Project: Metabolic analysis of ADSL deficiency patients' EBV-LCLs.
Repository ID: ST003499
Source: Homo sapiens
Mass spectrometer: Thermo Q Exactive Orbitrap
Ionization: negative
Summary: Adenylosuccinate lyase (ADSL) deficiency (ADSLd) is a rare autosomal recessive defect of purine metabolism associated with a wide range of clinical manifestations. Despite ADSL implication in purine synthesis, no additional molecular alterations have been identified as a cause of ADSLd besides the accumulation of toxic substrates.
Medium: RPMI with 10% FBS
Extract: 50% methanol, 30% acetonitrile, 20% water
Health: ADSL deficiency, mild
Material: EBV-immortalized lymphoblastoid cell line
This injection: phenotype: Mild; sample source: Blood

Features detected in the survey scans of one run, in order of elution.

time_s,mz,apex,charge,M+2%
774,180.981,2.1e5,-,-
774,456.847,1.4e5,-,-
774,112.040,1.3e5,-,-
774,742.069,1.2e5,-,-
774,282.953,1.0e5,-,-
774,150.971,1.0e5,-,-
774,131.071,7.7e4,-,-
774,188.093,7.7e4,-,-
774,176.944,7.4e4,-,-
774,126.056,6.8e4,-,-
774,137.001,6.7e4,-,-
774,172.992,5.3e4,-,-
775,103.999,5.8e5,-,-
775,115.040,5.0e5,-,-
775,298.963,3.4e5,-,-
775,198.893,2.3e5,-,-
775,202.982,1.3e5,-,-
775,141.067,7.8e4,-,-
775,123.057,7.6e4,-,-
775,478.829,7.6e4,-,-
775,424.978,5.8e4,-,-
775,166.965,5.7e4,-,-
775,219.209,5.3e4,-,-
777,144.975,5.5e5,-,-
777,554.824,1.6e5,-,-
777,141.092,1.1e5,-,-
777,177.092,8.9e4,-,-
777,140.986,7.4e4,-,-
777,386.980,6.5e4,-,-
777,221.030,5.0e4,-,-
777,83.036,4.9e4,-,-
778,282.963,2.5e5,-,-
778,97.041,9.3e4,-,-
778,170.102,5.2e4,-,-
779,125.900,1.8e5,-,-
779,218.031,1.5e5,-,-
779,576.806,9.8e4,-,-
780,118.952,5.5e5,-,-
782,170.997,6.6e5,-,-
782,305.069,3.3e5,2,-
782,220.900,1.0e5,-,-
782,205.160,8.2e4,-,-
782,223.028,8.1e4,-,-
782,338.067,6.5e4,-,-
783,80.012,3.8e5,-,-
783,611.146,3.5e5,1,-
783,209.030,9.7e4,-,-
783,122.033,9.2e4,-,-
783,183.103,6.6e4,-,-
784,289.068,2.9e5,-,-
784,96.978,1.9e5,-,-
784,125.900,1.5e5,-,-
784,140.966,1.1e5,-,-
784,387.046,1.0e5,-,-
784,143.035,9.8e4,-,-
784,284.268,6.8e4,-,-
784,275.872,6.1e4,-,-
784,236.024,6.1e4,-,-
785,88.988,5.5e5,-,-
785,96.973,2.1e5,-,-
785,603.967,1.3e5,-,-
787,263.475,3.3e5,-,-
787,238.911,2.6e5,-,-
787,358.870,1.3e5,-,-
787,158.082,9.0e4,-,-
787,199.134,8.7e4,-,-
787,213.186,7.6e4,-,-
787,254.875,6.7e4,-,-
787,176.896,5.0e4,-,-
788,371.539,6.0e5,2,-
788,744.086,2.1e5,1,-
788,125.900,1.7e5,-,-
788,186.965,1.6e5,-,-
788,527.974,1.3e5,-,-
788,284.911,8.8e4,-,-
788,625.947,8.6e4,-,-
789,527.956,5.0e5,1,19
789,588.076,1.7e5,-,-
789,127.897,9.6e4,-,-
789,228.921,7.8e4,-,-
789,94.993,7.7e4,-,-
789,71.014,7.0e4,-,-
789,293.534,5.9e4,-,-
789,183.066,5.4e4,-,-
790,153.982,4.5e5,-,-
790,543.936,5.6e4,-,-
792,98.025,4.4e5,-,-
792,155.071,1.0e5,-,-
792,352.851,9.4e4,-,-
792,130.095,5.6e4,-,-
793,85.030,6.3e5,-,-
793,402.011,4.7e5,1,-
793,274.873,3.6e5,-,-
793,216.919,9.8e4,-,-
793,137.024,8.3e4,-,-
793,346.056,7.1e4,-,-
793,229.072,6.1e4,-,-
793,178.894,5.3e4,-,-
794,259.057,1.1e5,-,-
794,174.937,1.1e5,-,-
794,144.067,8.7e4,-,-
794,149.061,5.6e4,-,-
794,336.878,5.2e4,-,-
796,80.012,3.4e5,-,-
796,136.965,5.8e4,-,-
796,238.901,5.7e4,-,-
796,314.896,5.5e4,-,-
797,85.030,7.2e5,-,-
797,166.975,7.0e5,-,-
797,144.975,5.3e5,-,-
797,261.073,1.9e5,-,-
797,125.900,1.7e5,-,-
797,266.900,9.7e4,-,-
797,244.953,7.9e4,-,-
797,210.992,5.9e4,-,-
797,166.040,4.9e4,-,-
798,154.966,5.5e5,-,-
798,118.942,1.5e5,-,-
798,263.976,7.6e4,-,-
798,196.976,6.7e4,-,-
799,247.057,3.2e5,-,-
799,219.186,1.0e5,-,-
799,231.051,6.5e4,-,-
799,229.047,5.6e4,-,-
801,94.993,1.4e5,-,-
801,219.167,7.4e4,-,-
801,109.030,6.2e4,-,-
801,330.902,6.1e4,-,-
802,203.056,6.6e4,-,-
802,180.067,6.3e4,-,-
802,374.952,4.9e4,-,-
804,80.012,3.7e5,-,-
804,172.025,8.4e4,-,-
804,187.025,6.9e4,-,-
804,312.891,5.6e4,-,-
806,105.936,4.8e5,-,-
806,101.024,4.5e5,-,-
806,99.009,9.0e4,-,-
806,217.035,5.2e4,-,-
807,87.009,2.9e5,-,-
807,78.919,2.9e5,-,-
807,254.882,1.8e5,-,-
807,163.025,6.4e4,-,-
807,177.040,6.3e4,-,-
808,96.978,1.9e5,-,-
808,184.061,7.8e4,-,-
808,227.093,6.4e4,-,-
810,252.884,1.9e5,-,-
810,94.993,1.3e5,-,-
810,173.045,1.0e5,-,-
810,191.056,8.8e4,-,-
810,125.024,6.9e4,-,-
810,193.035,5.9e4,-,-
811,118.918,1.1e5,-,-
811,191.009,8.7e4,-,-
812,111.009,6.7e5,-,-
812,125.900,1.3e5,-,-
812,290.968,1.2e5,-,-
812,219.206,5.0e4,-,-
813,189.041,1.8e5,-,-
813,219.051,5.8e4,-,-
813,219.142,5.5e4,-,-
815,115.040,4.2e5,-,-
815,80.012,4.0e5,-,-
815,140.072,1.2e5,-,-
816,175.025,2.6e5,-,-
816,260.892,2.2e5,-,-
816,219.186,1.0e5,-,-
816,88.049,8.2e4,-,-
816,500.811,6.0e4,-,-
817,111.009,6.6e5,-,-
817,103.999,4.4e5,-,-
817,128.035,4.1e5,-,-
817,100.041,2.5e5,-,-
817,604.071,1.3e5,-,-
817,380.852,1.0e5,-,-
817,315.058,6.0e4,-,-
817,137.001,5.2e4,-,-
819,144.975,5.5e5,-,-
819,96.960,4.4e5,-,-
819,196.098,6.8e4,-,-
819,197.082,5.5e4,-,-
819,191.031,5.3e4,-,-
820,147.030,3.8e5,1,-
820,205.035,1.8e5,-,-
820,125.900,1.3e5,-,-
820,215.056,9.4e4,-,-
820,185.118,7.1e4,-,-
821,165.019,6.2e5,1,-
821,201.077,6.6e4,-,-
821,110.000,6.3e4,-,-
821,120.046,6.2e4,-,-
821,157.014,5.5e4,-,-
821,332.860,5.4e4,-,-
822,73.030,4.3e5,-,-
822,115.040,4.2e5,-,-
822,76.970,2.2e5,-,-
822,175.061,2.0e5,-,-
822,191.012,1.1e5,-,-
822,156.067,9.7e4,-,-
822,402.834,7.0e4,-,-
822,294.868,6.3e4,-,-
824,144.975,5.5e5,-,-
824,111.045,7.6e4,-,-
825,98.967,2.5e5,-,-
826,238.109,8.2e4,-,-
826,170.082,7.0e4,-,-
827,103.999,4.1e5,-,-
827,442.018,2.6e5,-,-
827,76.970,2.0e5,-,-
827,313.931,8.1e4,-,-
829,504.929,1.2e5,1,-
829,300.885,1.2e5,-,-
829,219.185,9.1e4,-,-
829,219.167,7.8e4,-,-
830,196.895,5.7e5,-,-
830,80.012,4.7e5,-,-
830,80.917,3.9e5,-,-
830,158.944,3.8e5,-,-
830,180.842,3.5e5,-,-
830,117.929,3.3e5,-,-
830,96.960,3.1e5,-,-
830,126.905,1.6e5,-,-
830,157.051,1.4e5,-,-
830,187.061,7.4e4,-,-
831,78.919,3.3e5,-,-
831,87.009,3.0e5,-,-
831,125.900,1.6e5,-,-
831,173.082,8.6e4,-,-
831,189.077,5.7e4,-,-
831,136.040,4.9e4,-,-
833,230.530,5.4e5,2,-
833,199.098,6.0e4,-,-
833,199.061,5.6e4,-,-
834,462.068,1.9e5,-,-
834,161.046,1.7e5,-,-
834,251.962,8.2e4,-,-
834,274.881,6.2e4,-,-
835,422.088,6.0e4,-,-
835,215.093,5.2e4,-,-
835,183.103,5.0e4,-,-
836,240.144,6.2e4,-,-
838,78.959,6.6e5,-,-
838,98.025,4.4e5,-,-
838,238.128,1.5e5,-,-
838,100.004,6.6e4,-,-
838,219.208,6.0e4,-,-
838,248.023,5.9e4,-,-
838,266.741,5.5e4,-,-
838,170.943,5.4e4,-,-
839,316.850,5.3e4,-,-
840,171.031,5.3e4,-,-
842,144.975,6.4e5,-,-
842,73.030,4.1e5,-,-
842,94.993,2.1e5,-,-
844,78.959,6.0e5,-,-
844,114.056,4.8e5,-,-
844,87.009,2.3e5,-,-
847,96.978,2.2e5,-,-
847,579.028,1.7e5,1,-
847,93.019,8.6e4,-,-
848,144.975,5.9e5,-,-
848,114.056,4.7e5,-,-
848,128.035,3.3e5,-,-
848,125.900,1.3e5,-,-
849,73.030,4.1e5,-,-
849,94.993,2.1e5,-,-
849,163.061,1.3e5,-,-
851,80.917,3.3e5,-,-
852,142.917,2.3e5,-,-
852,96.973,5.5e4,-,-
853,95.980,3.6e5,-,-
854,87.009,2.8e5,-,-
856,366.857,7.1e4,-,-
857,138.020,7.3e5,-,-
858,406.850,5.6e4,-,-
862,78.959,4.8e5,-,-
862,130.051,2.5e5,-,-
862,142.051,2.5e5,-,-
862,85.030,2.4e5,-,-
862,96.978,2.2e5,-,-
864,73.030,3.8e5,-,-
864,76.970,2.1e5,-,-
864,164.035,1.5e5,-,-
864,125.900,1.1e5,-,-
865,338.989,1.0e5,-,-
865,219.167,8.2e4,-,-
867,481.978,1.2e5,-,-
867,131.083,9.7e4,-,-
869,226.030,4.3e5,2,-
869,453.067,2.7e5,-,-
869,94.993,2.6e5,-,-
870,105.936,4.5e5,-,-
870,73.030,3.7e5,1,-
873,235.954,1.7e5,-,-
874,76.970,2.1e5,-,-
874,219.187,1.0e5,-,-
874,196.910,8.4e4,-,-
875,73.030,3.6e5,-,-
875,96.978,2.2e5,-,-
875,232.925,1.3e5,-,-
875,198.937,5.3e4,-,-
876,95.980,3.4e5,-,-
876,330.881,1.1e5,-,-
878,224.916,3.5e5,-,-
878,153.092,6.6e4,-,-
880,125.900,1.1e5,-,-
883,118.927,1.0e5,-,-
884,358.901,5.2e4,-,-
885,209.009,5.2e4,-,-
887,144.975,6.6e5,-,-
887,94.993,3.0e5,-,-
887,174.955,1.2e5,-,-
887,219.186,8.2e4,-,-
888,117.929,5.1e5,-,-
888,73.030,4.0e5,-,-
888,192.911,3.8e5,-,-
888,123.946,3.6e5,-,-
888,134.895,3.4e5,-,-
888,196.903,3.0e5,-,-
888,114.934,2.5e5,-,-
888,273.883,1.8e5,-,-
888,136.892,1.1e5,-,-
888,350.861,6.6e4,-,-
888,274.881,5.8e4,-,-
889,114.056,4.4e5,-,-
889,80.917,3.3e5,-,-
889,124.040,9.6e4,-,-
890,320.063,6.6e5,1,-
890,105.936,4.2e5,-,-
890,95.980,3.5e5,-,-
890,302.052,1.2e5,-,-
890,125.900,1.1e5,-,-
892,85.030,2.8e5,-,-
892,140.919,2.5e5,-,-
893,118.918,9.0e4,-,-
894,98.025,3.7e5,-,-
895,258.892,1.1e5,-,-
895,125.900,1.0e5,-,-
895,219.186,7.9e4,-,-
897,78.959,3.4e5,-,-
897,72.009,5.1e4,-,-
899,85.030,3.0e5,-,-
899,521.984,9.1e4,-,-
901,144.975,6.5e5,-,-
901,99.926,1.2e5,-,-
902,105.936,4.8e5,-,-
903,107.934,2.4e5,-,-
904,96.978,2.3e5,-,-
904,125.900,1.1e5,-,-
907,144.975,7.0e5,-,-
907,80.917,3.2e5,-,-
907,219.186,8.9e4,-,-
908,76.970,2.2e5,-,-
911,122.994,5.6e4,-,-
912,94.993,3.5e5,-,-
913,125.900,1.1e5,-,-
913,280.874,8.7e4,-,-
916,101.024,3.7e5,-,-
916,142.051,2.3e5,-,-
920,73.030,3.9e5,-,-
920,219.164,1.1e5,-,-
921,94.993,3.6e5,-,-
921,76.970,1.9e5,-,-
921,145.098,1.9e5,-,-
922,118.918,6.0e4,-,-
922,155.035,5.2e4,-,-
924,105.936,4.7e5,-,-
924,125.900,1.2e5,-,-
926,192.920,1.3e5,-,-
927,219.167,7.8e4,-,-
930,78.919,3.1e5,-,-
931,80.917,3.1e5,-,-
932,94.993,3.4e5,-,-
934,346.845,8.8e4,-,-
936,103.015,5.9e4,-,-
937,94.993,4.1e5,-,-
937,114.056,3.6e5,-,-
940,144.975,6.5e5,-,-
940,193.072,8.2e4,-,-
941,94.978,5.0e4,-,-
943,105.936,4.6e5,-,-
943,76.970,2.1e5,-,-
943,154.947,2.0e5,-,-
943,173.957,1.5e5,-,-
945,107.934,2.4e5,-,-
945,111.020,2.2e5,-,-
945,142.051,2.1e5,-,-
945,194.869,7.5e4,-,-
945,196.867,6.8e4,-,-
946,301.051,5.8e4,-,-
948,144.975,6.4e5,-,-
948,98.025,3.7e5,-,-
948,131.083,2.7e5,-,-
948,125.900,1.1e5,-,-
949,73.030,3.9e5,-,-
949,195.086,1.8e5,-,-
949,235.079,6.8e4,-,-
949,93.018,6.2e4,-,-
950,293.176,1.1e5,-,-
